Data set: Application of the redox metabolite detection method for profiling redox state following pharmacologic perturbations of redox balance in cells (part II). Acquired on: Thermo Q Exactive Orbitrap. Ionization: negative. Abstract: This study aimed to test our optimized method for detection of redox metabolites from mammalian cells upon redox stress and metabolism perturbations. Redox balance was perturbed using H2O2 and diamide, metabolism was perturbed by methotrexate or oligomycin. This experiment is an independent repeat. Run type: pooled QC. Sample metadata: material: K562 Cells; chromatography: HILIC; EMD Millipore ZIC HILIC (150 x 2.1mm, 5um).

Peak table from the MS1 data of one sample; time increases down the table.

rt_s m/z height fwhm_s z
227 282.252 3.4e5 6 -
227 136.990 2.8e5 11 -
229 302.967 7.3e5 26 -
229 105.022 6.6e5 21 -
229 125.997 6.3e5 15 -
231 290.105 7.5e5 15 -
231 492.853 3.3e5 12 -
231 308.960 3.0e5 6 -
235 261.990 7.2e5 6 -
235 395.181 7.0e5 13 -
235 395.049 6.5e5 6 -
237 395.030 8.3e5 8 -
237 495.892 5.5e5 11 -
239 106.996 1.0e6 15 -
244 394.877 8.7e5 13 -
249 260.003 3.6e5 8 -
264 258.548 4.8e5 17 -
279 258.497 4.4e5 34 -
284 233.986 9.9e5 5 -
285 394.916 8.6e5 11 -
286 394.758 1.1e6 7 -
286 258.016 1.1e6 12 -
286 342.097 1.0e6 6 -
286 395.031 9.6e5 9 -
286 257.943 8.5e5 6 -
288 382.966 1.0e6 5 -
288 685.205 7.3e5 8 -
290 258.094 1.0e6 8 -
290 395.179 9.5e5 8 -
290 257.874 5.4e5 13 -
290 367.007 3.4e5 6 -
291 394.893 4.4e5 6 -
292 144.067 8.3e5 11 -
292 395.053 7.0e5 8 -
295 259.963 4.1e5 4 -
297 157.124 1.0e6 220 -
297 562.995 6.9e5 9 -
297 115.077 5.5e5 9 -
297 394.750 5.0e5 13 -
297 227.202 4.1e5 13 -
